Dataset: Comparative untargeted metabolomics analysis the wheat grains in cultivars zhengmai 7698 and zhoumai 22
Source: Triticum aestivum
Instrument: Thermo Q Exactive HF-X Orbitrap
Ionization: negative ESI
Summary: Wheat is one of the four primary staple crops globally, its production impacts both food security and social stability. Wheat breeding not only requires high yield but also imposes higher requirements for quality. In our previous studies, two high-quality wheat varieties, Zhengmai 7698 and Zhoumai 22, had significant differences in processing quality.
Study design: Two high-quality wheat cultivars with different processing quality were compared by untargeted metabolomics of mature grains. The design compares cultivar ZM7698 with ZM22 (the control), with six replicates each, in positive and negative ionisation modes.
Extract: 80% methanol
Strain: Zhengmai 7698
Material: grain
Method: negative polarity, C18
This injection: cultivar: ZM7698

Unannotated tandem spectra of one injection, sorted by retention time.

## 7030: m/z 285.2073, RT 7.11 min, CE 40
 Peak m/z      Int.
 285.2071       999
 268.9444        49
 267.1974        39
 264.9944       364
 244.9879       244
 239.2057       158
 224.9996        69
 217.0122        42
 216.9887       237
 216.9470        90
 197.0042        74
 178.9946       144
 148.9562       454
 120.9907        44
 120.9611       209
  95.0326        36
  78.9580       363

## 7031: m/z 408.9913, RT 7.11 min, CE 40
 Peak m/z      Int.
 388.9942       272
 368.9863       280
 348.9935       101
 341.2744       119
 340.9894       193
 321.0000        74
 302.9907       114
 300.9933       349
 269.8221        57
 214.0123       999
 152.9964       134
 131.8800        61

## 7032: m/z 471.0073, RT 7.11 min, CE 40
 Peak m/z      Int.
 471.0055       999
 451.0098       548
 430.9941       324
 411.0075       209
 390.9865       227
 362.9938       160
 300.9807       539
 175.1191       176

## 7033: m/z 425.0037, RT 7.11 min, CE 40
 Peak m/z      Int.
 424.9993       999
 404.9925       331
 385.0003       302
 364.9920       369
 357.2659       514
 356.9847        96
 344.9952       198
 336.9933       111
 318.9843       102
 314.9896       166
 301.0057       212
 300.9703       124
 290.9911       114
 174.9572       255
 146.9610       159
 112.9857       124
 110.9453        90
  83.0132       192
  71.9884       104

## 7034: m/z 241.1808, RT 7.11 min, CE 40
 Peak m/z      Int.
 241.1808       999
 225.0288        77
 221.0059       130
 220.9861       230
 200.9989        97
 200.9797        33
 192.9911        92
 173.0020        45
 154.9918       285
 152.9965        36
 137.0028        37
 112.9855        42
 110.9746       573
 104.9959        40
 104.9528       380
  92.9953        44

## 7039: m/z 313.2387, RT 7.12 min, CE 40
 Peak m/z      Int.
 313.2385       999
 301.0052        22
 297.0509        17
 295.2268        70
 292.9897        33
 277.2206        32
 272.9970        41
 264.9908        26
 252.9886        48
 224.9991        13
 216.9912        16
 214.8787       138
 206.9882        13
 201.1126       142
 178.9932        19
 176.9608        35
 174.9569        26
 171.1037        41
 155.1078        15
 146.9618        22
 127.1132        28
 125.0972        14
  93.0008        37
  91.0209       606
  74.9896       133

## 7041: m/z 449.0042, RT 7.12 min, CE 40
 Peak m/z      Int.
 449.0023       999
 428.9987       415
 408.9995       422
 388.9937       507
 348.9976       169
 340.9879       171
 302.9901       163
 300.9929       795
 264.9930       146
 242.9449       171
 227.0067       181
 225.0099       383
 208.9782       160
 176.9634       145
 174.9569       291
 152.9966       177
 146.9612       152
 112.9846       155
  78.9582       159

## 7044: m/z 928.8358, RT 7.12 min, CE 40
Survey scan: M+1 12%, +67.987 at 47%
 Peak m/z      Int.
 699.7556        89
 301.0070       184
 300.9692       187
 213.8356       460
 213.8094       999
 158.9245       112
 141.8184        84

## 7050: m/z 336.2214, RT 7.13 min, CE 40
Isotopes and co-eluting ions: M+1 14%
 Peak m/z      Int.
 336.2216       999
 318.2148        22
 310.7946         9
 301.0112        10
 300.9784        22
 288.2058        10
 285.9575         9
 284.8667        10
 216.0250        95
  94.9797       202
  79.9562       246
  71.1026         9
  64.9693        16

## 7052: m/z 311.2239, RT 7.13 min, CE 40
 Peak m/z      Int.
 301.0014       330
 294.2158       533
 291.9911       161
 290.8833       103
 276.2071       111
 244.2031       203
 226.1540       118
 224.1749       162
 212.1391       104
 175.9589       999
 174.9557       643
 172.1066       201
 171.1030       207
 147.9651       359
 146.9600       512
 118.9655       155
 100.9873        89
  57.0379        75

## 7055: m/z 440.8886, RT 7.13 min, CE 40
 Peak m/z      Int.
 420.9999       225
 400.9923       157
 380.9875       151
 312.9950        81
 304.9135       833
 300.9783       303
 202.9930        75
 201.1026        77
 190.1770        69
 178.1587        78
 174.9554       999
 146.9606       536
 102.9860        67
  76.0265        77
  74.9526        61

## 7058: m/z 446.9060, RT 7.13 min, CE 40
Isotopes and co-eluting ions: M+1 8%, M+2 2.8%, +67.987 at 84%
 Peak m/z      Int.
 426.9983        29
 406.9860        24
 340.9900        26
 310.9312        82
 300.9714        39
 242.9435       431
 225.0077       123
 208.9786        40
 174.9555       999
 146.9604       458
 118.9654        45
 112.9858        32

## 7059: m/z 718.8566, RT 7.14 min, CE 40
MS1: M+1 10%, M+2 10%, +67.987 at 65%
 Peak m/z      Int.
 572.9828        75
 300.9951       270
 300.9622        65
 213.9970       999
 169.1165        59

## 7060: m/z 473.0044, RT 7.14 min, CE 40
 Peak m/z      Int.
 473.0062       870
 453.0050       427
 432.9931       217
 412.9973       377
 392.9803       223
 391.3073       134
 364.9913       178
 352.9919       146
 302.9954       111
 301.0115       216
 300.9735       277
 216.2650       235
 216.2397       999
 206.8246       136

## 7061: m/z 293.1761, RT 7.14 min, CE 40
 Peak m/z      Int.
 275.2011       139
 275.1693       264
 272.9961       417
 264.9917       122
 252.9936       385
 249.1895       311
 242.9886        86
 236.1064       120
 233.0060       176
 225.0060        96
 221.1565       216
 220.1488        99
 216.9915       113
 214.8350       999
 214.8147        96
 191.2374        68
 159.8454        74
 157.0111       642
 130.9927        92
 103.0313        74
  96.9591       753
  92.9954       163
  89.0233       867

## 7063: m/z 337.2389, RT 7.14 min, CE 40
 Peak m/z      Int.
 323.2737        54
 319.2319       122
 316.9937       265
 301.0099       146
 300.9689       137
 297.0000       204
 276.9946       242
 269.1364       132
 268.9869       107
 266.9907       193
 256.9854        84
 240.9925        68
 237.1495       261
 232.9851        94
 228.9902        75
 220.9867       113
 213.8714       999
 213.1524       170
 204.9909        59
 154.9936       116
 132.9802       172
  99.0814        96
  96.9599        97
  94.9803        93
  79.9570       241
  62.9635        55

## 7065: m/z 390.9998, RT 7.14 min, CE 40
 Peak m/z      Int.
 390.9970       999
 385.3400        84
 370.9920       275
 350.9935       335
 330.9868       177
 304.9880       280
 302.9905       225
 301.0122       120
 300.9718       126
 266.9875       112
 264.9927        79
 254.9904        70
 252.9886        87
 216.9912        81
 192.9911        80
 173.7877        61
  56.9608        68

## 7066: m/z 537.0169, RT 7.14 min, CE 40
 Peak m/z      Int.
 537.0096       108
 517.0068        75
 491.2726       114
 477.0049        70
 430.2737        56
 419.9390        58
 380.3654        59
 347.9395        56
 326.3046        52
 300.9898       262
 282.7503        54
 248.9650       120
 213.8344       999
 158.9448        64
 145.1129        50
 112.9859       190

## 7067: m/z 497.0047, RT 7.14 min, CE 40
 Peak m/z      Int.
 497.0061       640
 477.0192       322
 456.9969       214
 455.4863       160
 436.9960       279
 300.9851       458
 292.9926       152
 271.2301       262
 213.9303       158
 213.8646       172
 213.8279       999
 213.7914       364
 213.7579       252
 157.0129       530
 114.9562       152
 112.9852       187
  89.0240       512
  85.9665       143

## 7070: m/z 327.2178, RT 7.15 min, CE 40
 Peak m/z      Int.
 327.2227       999
 309.2133       177
 306.9872       312
 301.0153       151
 300.9720       331
 291.1987        78
 287.0163        53
 286.9951       107
 278.9901       190
 269.2209        66
 265.2189        68
 259.0026        96
 247.0019        74
 242.9881       113
 240.9928       169
 238.9945        99
 228.9914        83
 227.1322       226
 226.9960        76
 190.9280       443
 181.0414        60
 146.9380       539
 142.0857        57
 131.9593        55
 129.0557       103
 102.9478       495
  83.0496       110
  56.0656        54

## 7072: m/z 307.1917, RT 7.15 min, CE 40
 Peak m/z      Int.
 307.1918       257
 300.9838        69
 289.1840        31
 286.9999        75
 278.9874        23
 266.9913       104
 247.0038        40
 240.9922        29
 238.9953        31
 238.9351        38
 237.1176        56
 226.9952        34
 216.9920        39
 174.9578        20
 170.9436        86
 112.9846       129
 102.9557       999

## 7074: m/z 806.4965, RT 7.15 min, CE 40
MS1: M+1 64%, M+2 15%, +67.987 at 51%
 Peak m/z      Int.
 527.3344        65
 301.0105       137
 300.9695       119
 279.2358        66
 213.8722       999
 213.8509        69

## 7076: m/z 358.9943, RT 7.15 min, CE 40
 Peak m/z      Int.
 338.9949       999
 318.9890       727
 300.9906       677
 299.0000       185
 292.9882       448
 290.9915       691
 254.9901       142
 252.9912       210
 202.9938       159
 133.0694       138
 112.9855       300
  97.9305       121
  92.9955       157
  66.0139       121
  57.0338       128

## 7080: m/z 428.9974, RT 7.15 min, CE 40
 Peak m/z      Int.
 429.0027       999
 408.9964       408
 388.9933       390
 368.9891       302
 348.9984       107
 340.9908       340
 302.9878       216
 301.0102       150
 300.9755       150
 290.9917       130
 228.9921       167
 157.0109       520
 121.9916        91
 112.9854       195
  89.0241       443

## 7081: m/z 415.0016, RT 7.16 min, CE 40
 Peak m/z      Int.
 414.9955       999
 394.9938       349
 374.9939       236
 354.9858       119
 328.9869       295
 326.9922       226
 300.9906       279
 278.9875       140
 278.9188        94
 266.9897        86
 215.0917       979
 215.0672        98
 116.9950       119
  78.9857        72

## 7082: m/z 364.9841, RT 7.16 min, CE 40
 Peak m/z      Int.
 344.9865       970
 324.9977       723
 316.9867       345
 305.0058       162
 301.0182       306
 300.9763       999
 297.0002       339
 278.9907       663
 276.9925       410
 264.9926       192
 228.9676       296
 160.9773       598
 160.9633       197
 132.9810       295
 116.9950       201
 116.9861       207

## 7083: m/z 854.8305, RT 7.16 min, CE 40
 Peak m/z      Int.
 795.5990       309
 709.9711       408
 445.1128       300
 332.0075       274
 301.0134       864
 300.9699       999
  75.9191       268
  59.9993       268

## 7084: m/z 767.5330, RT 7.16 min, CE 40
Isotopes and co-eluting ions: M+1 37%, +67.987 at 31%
 Peak m/z      Int.
 301.0120       639
 300.9698       999
 279.2367       498
 255.2369       500
 222.9784       300
  81.0182       310

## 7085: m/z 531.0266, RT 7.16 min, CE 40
 Peak m/z      Int.
 511.0021       150
 491.0007       204
 450.9923        98
 405.2836        88
 365.0066       118
 300.9971       378
 295.2294        95
 242.9467        96
 213.9378       999
 213.9116       449
 190.9310       138
 146.9389       120
 133.8797        80
 102.9482       134

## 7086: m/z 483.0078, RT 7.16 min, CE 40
 Peak m/z      Int.
 483.0038       999
 463.0204       217
 442.9982       291
 422.9956       316
 402.9871       299
 383.0001       272
 326.9913       239
 300.9861       851
 278.9193       331
 256.0969       176
 193.8017       166
 170.1586       206
  90.0418       155

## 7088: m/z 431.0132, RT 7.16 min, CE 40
 Peak m/z      Int.
 410.9990       368
 390.9953       390
 370.9981       194
 350.9918       217
 330.9893        90
 300.9829       381
 282.9993       187
 240.9905       107
 226.9651       441
 213.8130       381
 213.7867       999
 180.9916        83
 158.9776       758
 130.9838       365
 114.9885       129
  92.9951        93
  55.0181        80

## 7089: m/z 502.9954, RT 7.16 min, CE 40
 Peak m/z      Int.
 483.0043       225
 463.0031       190
 442.9984       160
 435.0115       201
 423.0063       159
 383.8933       172
 301.0056       269
 264.2987       152
 213.8446       164
 213.8172       661
 213.7760       999
 182.1219       161

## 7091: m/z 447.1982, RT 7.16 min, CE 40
 Peak m/z      Int.
 426.9984        29
 379.2102        36
 311.2283        22
 310.9308        73
 300.9772        43
 242.9435       452
 225.0074        77
 208.9785        30
 174.9554       999
 174.9306        29
 152.9949        59
 146.9603       484
 118.9665        33
 112.9847        63
  78.9587        25

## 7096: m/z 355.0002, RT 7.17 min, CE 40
 Peak m/z      Int.
 334.9989       360
 314.9931       593
 300.9740       223
 294.9898       102
 287.2221       397
 274.9972       116
 268.9872       102
 267.3154        91
 266.9878       184
 247.7830        90
 247.0010       116
 240.9902        96
 218.9855       280
 214.2315       999
 214.2055       425
 183.0132       142
 160.8130        96
 158.9594        80
  85.0654        78

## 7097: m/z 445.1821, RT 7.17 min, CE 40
 Peak m/z      Int.
 424.9891       243
 404.9964       239
 384.9970       155
 377.1999       309
 376.9889       224
 364.9937       285
 314.9903       158
 301.0164       281
 300.9783       386
 270.1007       152
 251.7631       146
 240.9335       580
 228.1812       146
 172.9422       166
 159.1495       151
 158.9231       123
 126.8694       139
 115.9275       141
 113.9763       148
 112.9856       618
 110.9755       515
 104.9529       999
  77.9102       158

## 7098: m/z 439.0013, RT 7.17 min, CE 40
 Peak m/z      Int.
 438.9982       999
 418.9887       425
 398.9960       312
 393.1638       234
 378.9920       302
 368.1811       157
 358.9948       320
 352.9871       265
 301.0135       291
 300.9765       310
 234.9122       209
 166.9244       265
  79.0731       150
  64.9229       180

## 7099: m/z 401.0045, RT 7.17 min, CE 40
 Peak m/z      Int.
 380.9907       642
 360.9981       809
 340.9915       777
 333.2115       259
 332.9998       235
 314.9891       225
 301.0133       440
 300.9775       450
 265.1515       344
 222.0800       193
 112.9846       999

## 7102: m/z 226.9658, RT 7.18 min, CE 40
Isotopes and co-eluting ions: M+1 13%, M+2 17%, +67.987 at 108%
 Peak m/z      Int.
 210.9764        65
 207.0087        26
 206.9872       101
 199.0007        24
 187.0021        40
 181.0741        62
 178.9921       139
 176.9975        35
 166.9941        21
 163.0000        71
 158.9777       999
 142.9934        77
 140.9968        60
 139.0004        27
 130.9826       786
 114.9877       146
 102.9875       133
  92.9953        47
  86.9935        69
  70.9981        32

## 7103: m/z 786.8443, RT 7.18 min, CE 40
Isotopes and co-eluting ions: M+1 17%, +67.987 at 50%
 Peak m/z      Int.
 462.7345        75
 417.1624        71
 300.9983       303
 235.2437        64
 213.7812       240
 213.7550       999

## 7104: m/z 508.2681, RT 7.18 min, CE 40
 Peak m/z      Int.
 304.9161       197
 301.0091       415
 300.9673       273
 293.2126       999
 223.1362       150
 196.0392       213
 174.9554       273
 113.0977       125
  78.9584       323

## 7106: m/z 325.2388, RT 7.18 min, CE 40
 Peak m/z      Int.
 325.2428       999
 307.2289        91
 304.9896       314
 300.9912       320
 293.2132       276
 284.9971       114
 276.9920        93
 264.9909       160
 257.2115        67
 256.9858       104
 237.0001        70
 228.9904        72
 216.9918        63
 183.0134       155
 152.1652        52
 139.1129        63
  92.9742        47
  88.0687        49

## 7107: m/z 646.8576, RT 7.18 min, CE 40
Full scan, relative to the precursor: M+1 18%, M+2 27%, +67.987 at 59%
 Peak m/z      Int.
 394.2253        59
 352.7545        79
 301.0166       122
 300.9740       176
 293.2814        71
 214.1398       999
 133.9444        63
  90.9885        65
  87.0649        58

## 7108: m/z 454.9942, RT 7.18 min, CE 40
 Peak m/z      Int.
 434.9984       545
 414.9975       665
 387.2598       335
 318.9976       214
 300.9753       735
 290.9875       289
 250.9668       244
 209.1987       231
 114.9896       297
 112.9845       999
 110.0125       232
  66.9984       178
  64.0875       192

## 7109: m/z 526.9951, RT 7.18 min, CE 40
 Peak m/z      Int.
 507.0080       114
 487.0091        92
 455.2859        72
 426.9899       121
 301.0014       291
 213.9505       999
 167.9182        75
 150.1849        66
 102.9560        66

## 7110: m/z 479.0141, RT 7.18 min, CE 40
 Peak m/z      Int.
 458.9932       226
 438.9971       140
 432.9802       102
 418.9979       190
 337.3487        97
 301.0113       186
 300.9715       175
 251.1553       102
 247.8803       107
 222.0981        92
 213.9593       529
 213.9331       999
 196.2406        99
 141.9075        88
  86.9000        93

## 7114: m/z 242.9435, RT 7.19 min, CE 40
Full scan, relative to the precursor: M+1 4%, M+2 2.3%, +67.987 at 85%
 Peak m/z      Int.
 214.9091        37
 174.9554       999
 160.9763        30
 146.9603       717
 118.9652       132

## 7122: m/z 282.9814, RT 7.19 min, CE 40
 Peak m/z      Int.
 268.0398       180
 262.9962       371
 254.9866       999
 243.0116       168
 242.9897       328
 223.0019       201
 216.9889       948
 215.0163       148
 214.9941       304
 194.9888       248
 166.9931       268
  92.9955       138

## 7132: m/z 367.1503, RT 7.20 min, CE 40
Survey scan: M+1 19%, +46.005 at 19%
 Peak m/z      Int.
 367.1509       273
 346.9887        62
 326.9933        56
 321.3213        54
 306.9834        22
 300.9943        38
 299.1628       999
 280.9861        32
 278.9897        20
 240.9916        22
 231.1753        73
 215.1137       163
 180.9888        76

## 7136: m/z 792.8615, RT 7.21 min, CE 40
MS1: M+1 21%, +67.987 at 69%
 Peak m/z      Int.
 301.0063       999
 300.9698       739
 205.9343       516
 125.8638       388
  76.8861       381

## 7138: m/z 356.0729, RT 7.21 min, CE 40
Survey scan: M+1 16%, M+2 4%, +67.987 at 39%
 Peak m/z      Int.
 356.0731       142
 300.9784        23
 288.0856       999
 288.0496        33
 220.1004        35
 216.2296        27
 216.2037        59
 175.1123        97
 147.1185        26

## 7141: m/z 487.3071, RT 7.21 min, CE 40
 Peak m/z      Int.
 487.3069       999
 467.0028       113
 446.9922       117
 443.3166       290
 426.9924       137
 406.9892        72
 386.9949       100
 377.8030        65
 376.9913        62
 366.9888        89
 333.1308        68
 301.0106       171
 300.9709       139
 177.9507        70
 155.8884        62
  83.0495        69
  69.9628        60
  60.9404        55
